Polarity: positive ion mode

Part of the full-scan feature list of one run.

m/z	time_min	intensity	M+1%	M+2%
368.319	16.95	7.8e1	-	-
848.591	16.95	6.3e1	-	-
1036.917	16.95	4.4e1	-	-
441.385	16.96	1.9e2	-	-
555.464	16.96	1.2e2	-	-
665.681	16.96	1.0e2	-	-
537.167	16.96	1.0e2	-	-
706.721	16.96	8.7e1	-	-
354.299	16.96	8.3e1	-	-
689.682	16.96	8.0e1	-	-
626.657	16.96	7.9e1	-	-
692.693	16.97	1.3e2	-	-
641.568	16.97	1.2e2	-	-
651.541	16.97	1.1e2	-	-
664.542	16.97	1.0e2	-	-
352.308	16.97	6.9e1	-	-
645.606	16.98	1.6e2	-	-
665.547	16.98	8.8e1	-	-
705.701	16.98	6.8e1	-	-
273.173	16.98	6.7e1	-	-
502.430	16.99	1.9e2	-	-
703.222	16.99	1.6e2	-	-
658.510	16.99	1.6e2	-	-
650.535	16.99	1.6e2	-	-
704.218	16.99	1.2e2	-	-
616.459	16.99	9.4e1	-	-
581.457	16.99	9.2e1	-	-
432.358	16.99	7.8e1	-	-
627.540	17.00	1.8e2	-	-
687.657	17.00	1.1e2	-	-
472.383	17.00	1.0e2	-	-
720.724	17.00	8.4e1	-	-
754.678	17.00	7.5e1	-	-
321.320	17.01	1.4e2	-	-
790.604	17.01	1.0e2	-	-
382.337	17.01	8.7e1	-	-
471.481	17.01	5.5e1	-	-
641.555	17.01	1.6e2	-	-
699.633	17.01	9.9e1	-	-
384.357	17.01	9.5e1	-	-
500.419	17.02	1.3e2	-	-
617.479	17.02	1.2e2	-	-
525.415	17.02	1.0e2	-	-
651.532	17.02	9.2e1	-	-
661.499	17.02	8.4e1	-	-
613.534	17.03	1.9e2	-	-
677.672	17.03	1.6e2	-	-
673.631	17.03	1.4e2	-	-
403.309	17.03	1.3e2	-	-
601.556	17.03	1.3e2	-	-
527.542	17.03	1.3e2	-	-
610.524	17.03	1.2e2	-	-
312.333	17.03	8.2e1	-	-
368.329	17.03	8.0e1	-	-
714.570	17.03	7.1e1	-	-
484.493	17.04	1.9e2	-	-
527.535	17.04	1.6e2	-	-
541.444	17.04	1.4e2	-	-
954.618	17.04	9.8e1	-	-
700.551	17.04	9.2e1	-	-
527.431	17.05	1.9e2	-	-
599.510	17.05	1.4e2	-	-
509.378	17.05	1.4e2	-	-
540.440	17.05	1.2e2	-	-
420.362	17.05	1.2e2	-	-
421.362	17.05	1.1e2	-	-
667.574	17.05	1.0e2	-	-
718.711	17.05	1.0e2	-	-
102.092	17.05	9.9e1	-	-
744.587	17.05	9.7e1	-	-
623.526	17.05	9.0e1	-	-
413.289	17.05	7.8e1	-	-
423.369	17.06	1.8e2	-	-
513.420	17.06	1.7e2	-	-
419.336	17.06	1.6e2	-	-
726.650	17.06	1.6e2	-	-
486.410	17.06	1.5e2	-	-
700.675	17.06	1.4e2	-	-
457.359	17.06	1.3e2	-	-
673.641	17.06	1.3e2	-	-
412.390	17.06	1.2e2	-	-
663.476	17.06	7.5e1	-	-
568.475	17.06	1.7e2	-	-
696.627	17.06	1.7e2	-	-
474.410	17.06	1.6e2	-	-
541.552	17.06	1.6e2	-	-
456.453	17.06	1.4e2	-	-
570.602	17.06	1.4e2	47	-
704.700	17.06	1.4e2	-	-
669.597	17.06	1.3e2	-	-
335.283	17.06	1.1e2	-	-
713.629	17.06	1.1e2	-	-
703.549	17.06	1.1e2	-	-
680.588	17.06	1.0e2	-	-
682.614	17.07	1.6e2	-	-
716.705	17.07	1.2e2	-	-
499.512	17.07	1.1e2	-	-
758.224	17.07	8.9e1	-	-
688.536	17.07	8.4e1	-	-
1078.947	17.07	6.2e1	-	-
459.365	17.08	2.0e2	-	-
671.594	17.08	1.7e2	-	-
415.308	17.08	1.6e2	-	-
406.339	17.08	1.3e2	-	-
472.393	17.08	1.3e2	-	-
371.327	17.08	1.2e2	-	-
514.537	17.08	1.2e2	-	-
746.578	17.08	9.8e1	-	-
414.403	17.08	8.1e1	-	-
675.516	17.08	7.3e1	-	-
473.381	17.09	1.9e2	-	-
513.524	17.09	1.4e2	-	-
542.565	17.09	1.1e2	-	-
579.446	17.09	7.6e1	-	-
1042.921	17.09	6.6e1	-	-
1010.890	17.09	5.9e1	-	-
1080.966	17.09	5.0e1	-	-
688.670	17.10	2.0e2	-	-
645.613	17.10	1.8e2	-	-
435.374	17.10	1.6e2	-	-
381.325	17.10	1.6e2	-	-
689.536	17.10	1.0e2	-	-
679.693	17.10	9.1e1	-	-
659.505	17.10	7.7e1	-	-
442.342	17.10	5.8e1	-	-
629.572	17.11	1.9e2	-	-
569.473	17.11	1.7e2	-	-
584.609	17.11	1.4e2	-	-
383.340	17.11	1.4e2	-	-
625.525	17.11	1.2e2	-	-
730.709	17.11	9.9e1	-	-
382.342	17.11	9.7e1	-	-
444.357	17.11	9.4e1	-	-
413.386	17.11	8.4e1	-	-
720.727	17.11	8.2e1	-	-
404.325	17.11	8.0e1	-	-
708.732	17.11	7.8e1	-	-
691.524	17.11	7.0e1	-	-
402.309	17.11	6.6e1	-	-
1052.941	17.11	6.2e1	-	-
420.355	17.12	1.7e2	-	-
417.318	17.12	1.4e2	-	-
411.368	17.12	1.3e2	-	-
653.676	17.12	1.1e2	-	-
732.727	17.12	9.6e1	-	-
718.724	17.12	8.7e1	-	-
511.396	17.12	8.6e1	-	-
595.486	17.12	8.1e1	-	-
1024.895	17.12	7.0e1	-	-
416.315	17.12	6.9e1	-	-
731.581	17.12	6.2e1	-	-
759.226	17.12	6.2e1	-	-
483.387	17.12	1.3e2	-	-
746.565	17.12	9.9e1	-	-
500.519	17.12	9.6e1	-	-
693.711	17.12	7.3e1	-	-
427.301	17.12	6.9e1	-	-
1004.877	17.12	6.3e1	-	-
760.220	17.12	5.5e1	-	-
690.685	17.13	1.9e2	-	-
543.454	17.13	1.9e2	-	-
395.341	17.13	1.7e2	-	-
471.377	17.13	1.4e2	-	-
584.622	17.13	1.3e2	-	-
357.267	17.13	1.2e2	-	-
433.358	17.13	1.2e2	-	-
369.324	17.13	1.1e2	-	-
399.343	17.13	1.0e2	-	-
384.353	17.13	9.9e1	-	-
612.652	17.13	8.6e1	-	-
404.321	17.13	6.4e1	-	-
1028.917	17.13	6.2e1	-	-
715.695	17.13	6.0e1	-	-
599.519	17.14	2.0e2	-	-
554.435	17.14	1.7e2	-	-
426.404	17.14	1.6e2	-	-
421.357	17.14	1.4e2	-	-
583.485	17.14	1.3e2	-	-
666.578	17.14	1.2e2	-	-
366.324	17.14	1.2e2	-	-
431.342	17.14	1.1e2	-	-
367.314	17.14	9.3e1	-	-
497.382	17.14	8.1e1	-	-
694.724	17.14	8.1e1	-	-
705.704	17.14	7.1e1	-	-
400.395	17.14	6.1e1	-	-
501.417	17.15	2.0e2	-	-
425.385	17.15	1.7e2	-	-
553.453	17.15	1.2e2	-	-
539.433	17.15	1.1e2	-	-
626.657	17.15	9.2e1	-	-
717.566	17.15	8.1e1	-	-
742.597	17.15	7.9e1	-	-
486.509	17.15	7.4e1	-	-
355.302	17.15	5.9e1	-	-
678.683	17.16	1.9e2	-	-
682.627	17.16	1.8e2	-	-
726.647	17.16	1.4e2	-	-
380.332	17.16	1.3e2	-	-
680.705	17.16	1.2e2	-	-
982.831	17.16	5.3e1	-	-
956.825	17.16	5.1e1	-	-
483.466	17.17	1.9e2	-	-
702.687	17.17	1.7e2	44	-
556.581	17.17	1.6e2	-	-
625.516	17.17	1.2e2	-	-
597.494	17.17	1.1e2	-	-
611.502	17.17	9.2e1	-	-
742.716	17.17	7.5e1	-	-
998.870	17.17	5.8e1	-	-
555.568	17.17	1.8e2	-	-
568.462	17.17	1.3e2	-	-
788.619	17.17	7.3e1	-	-
700.667	17.18	1.5e2	62	-
689.550	17.18	1.3e2	-	-
392.316	17.18	1.2e2	-	-
667.559	17.18	1.2e2	-	-
369.327	17.18	1.1e2	-	-
485.494	17.18	8.8e1	-	-
743.571	17.18	7.4e1	-	-
761.588	17.18	6.4e1	-	-
717.699	17.18	5.9e1	-	-
405.323	17.19	1.9e2	-	-
661.645	17.19	1.9e2	-	-
394.343	17.19	1.8e2	-	-
659.628	17.19	1.7e2	-	-
643.589	17.19	1.7e2	-	-
460.388	17.19	1.6e2	-	-
469.450	17.19	1.5e2	-	-
677.519	17.19	8.5e1	-	-
1040.933	17.19	7.2e1	-	-
1082.971	17.19	6.0e1	-	-
527.542	17.20	1.7e2	-	-
541.553	17.20	1.6e2	-	-
708.523	17.20	1.5e2	-	-
486.408	17.20	1.5e2	-	-
456.446	17.20	1.5e2	-	-
709.528	17.20	1.3e2	-	-
744.593	17.20	1.0e2	-	-
354.299	17.20	9.2e1	-	-
746.582	17.20	8.9e1	-	-
367.317	17.20	8.2e1	-	-
667.689	17.20	7.8e1	-	-
661.505	17.20	7.4e1	-	-
1026.919	17.20	6.9e1	-	-
920.724	17.20	6.9e1	-	-
708.515	17.21	1.4e2	-	-
680.494	17.21	1.3e2	-	-
747.556	17.21	1.2e2	-	-
731.506	17.21	1.0e2	-	-
748.566	17.21	1.0e2	-	-
749.552	17.21	7.5e1	-	-
693.698	17.21	7.3e1	-	-
1066.951	17.21	5.8e1	-	-
501.423	17.22	1.9e2	-	-
669.603	17.22	1.4e2	-	-
612.641	17.22	1.1e2	-	-
556.591	17.22	1.1e2	-	-
567.459	17.22	1.1e2	-	-
691.690	17.22	1.0e2	-	-
499.504	17.22	9.5e1	-	-
730.717	17.22	8.1e1	-	-
103.961	17.22	6.4e1	-	-
718.557	17.22	6.4e1	-	-
705.712	17.22	6.2e1	-	-
1038.914	17.22	6.0e1	-	-
758.604	17.23	8.0e1	-	-
486.502	17.23	7.5e1	-	-
1036.907	17.23	6.4e1	-	-
659.631	17.23	1.6e2	-	-
639.664	17.23	1.4e2	-	-
471.372	17.23	1.3e2	-	-
406.340	17.23	1.3e2	-	-
701.563	17.23	8.4e1	-	-
430.337	17.23	8.2e1	-	-
1070.974	17.23	5.2e1	-	-
629.561	17.24	1.9e2	-	-
666.684	17.24	1.5e2	-	-
569.478	17.24	1.5e2	-	-
597.487	17.24	1.2e2	-	-
575.423	17.24	1.0e2	-	-
428.421	17.24	9.4e1	-	-
469.358	17.24	8.6e1	-	-
733.554	17.24	7.4e1	-	-
681.709	17.24	5.1e1	-	-
427.403	17.25	1.1e2	-	-
714.692	17.25	9.2e1	-	-
470.374	17.25	6.9e1	-	-
596.496	17.26	1.7e2	-	-
598.634	17.26	1.1e2	-	-
416.326	17.26	7.3e1	-	-
1014.901	17.26	6.4e1	-	-
791.601	17.26	5.8e1	-	-
473.389	17.27	2.0e2	-	-
470.471	17.27	1.8e2	-	-
417.318	17.27	1.5e2	-	-
726.656	17.27	1.4e2	-	-
542.567	17.27	1.3e2	-	-
553.452	17.27	1.1e2	-	-
354.304	17.27	7.5e1	-	-
745.585	17.27	6.6e1	-	-
1002.889	17.27	6.1e1	-	-
427.309	17.27	5.8e1	-	-
1052.928	17.27	5.6e1	-	-
1066.940	17.27	5.4e1	-	-
573.515	17.28	1.9e2	-	-
712.633	17.28	1.7e2	-	-
651.660	17.28	1.7e2	-	-
513.523	17.28	1.5e2	-	-
716.695	17.28	1.3e2	-	-
679.689	17.28	9.3e1	-	-
667.706	17.28	6.3e1	-	-
1072.976	17.28	6.2e1	-	-
627.545	17.28	1.5e2	-	-
726.645	17.28	1.5e2	-	-
486.401	17.28	1.4e2	-	-
392.320	17.28	1.0e2	-	-
428.426	17.28	9.4e1	-	-
705.702	17.28	7.0e1	-	-
413.282	17.28	5.5e1	-	-
407.341	17.29	2.0e2	-	-
541.559	17.29	1.6e2	-	-
612.637	17.29	1.5e2	-	-
409.358	17.29	1.4e2	-	-
570.605	17.29	1.3e2	-	-
413.387	17.29	9.1e1	-	-
444.359	17.29	9.1e1	-	-
689.541	17.29	8.3e1	-	-
500.526	17.29	7.5e1	-	-
1022.897	17.29	6.4e1	-	-
400.391	17.29	6.4e1	-	-
1054.944	17.29	5.5e1	-	-
692.700	17.30	1.5e2	-	-
687.654	17.30	1.4e2	-	-
671.618	17.30	1.3e2	-	-
625.525	17.30	1.1e2	-	-
700.551	17.30	9.3e1	-	-
458.381	17.30	8.6e1	-	-
711.635	17.30	8.4e1	-	-
744.576	17.30	7.4e1	-	-
683.616	17.31	1.1e2	-	-
724.651	17.31	1.0e2	-	-
698.221	17.31	8.7e1	68	-
414.408	17.31	8.6e1	-	-
921.713	17.31	7.0e1	-	-
738.669	17.31	7.0e1	-	-
710.641	17.32	1.3e2	-	-
367.315	17.32	8.1e1	-	-
688.199	17.32	6.9e1	-	-
570.593	17.33	1.5e2	-	-
687.203	17.33	1.4e2	58	-
394.348	17.33	1.3e2	-	-
677.667	17.33	1.3e2	-	-
716.707	17.33	1.2e2	58	-
653.680	17.33	1.0e2	-	-
788.607	17.33	6.6e1	-	-
417.323	17.34	1.7e2	-	-
500.421	17.34	1.6e2	-	-
425.388	17.34	1.6e2	-	-
398.378	17.34	1.0e2	-	-
726.653	17.34	1.6e2	-	-
688.533	17.34	1.2e2	-	-
499.509	17.34	1.0e2	-	-
273.174	17.34	9.7e1	-	-
430.335	17.34	8.2e1	-	-
416.318	17.34	6.2e1	-	-
1080.954	17.34	5.5e1	-	-
666.687	17.35	1.5e2	-	-
703.693	17.35	9.1e1	-	-
677.517	17.35	7.7e1	-	-
770.598	17.35	7.5e1	-	-
741.647	17.35	7.4e1	-	-
708.633	17.35	7.3e1	-	-
1062.926	17.35	7.1e1	-	-
483.470	17.36	1.8e2	-	-
426.408	17.36	1.7e2	-	-
627.545	17.36	1.6e2	-	-
583.485	17.36	1.6e2	-	-
556.582	17.36	1.4e2	-	-
569.465	17.36	1.2e2	-	-
357.271	17.36	1.2e2	-	-
904.705	17.36	1.1e2	84	-
693.706	17.36	8.5e1	-	-
730.723	17.36	8.4e1	-	-
511.395	17.36	7.6e1	-	-
732.725	17.36	6.9e1	-	-
555.458	17.37	1.5e2	-	-
471.379	17.37	1.3e2	-	-
415.312	17.37	1.2e2	-	-
653.562	17.37	1.1e2	-	-
539.430	17.37	1.1e2	-	-
581.468	17.37	9.9e1	-	-
444.352	17.37	9.6e1	-	-
705.546	17.37	8.4e1	-	-
920.727	17.37	7.5e1	-	-
486.513	17.37	7.0e1	-	-
906.738	17.37	6.6e1	-	-
1086.976	17.37	6.4e1	-	-
515.434	17.38	2.0e2	-	-
408.360	17.38	1.9e2	-	-
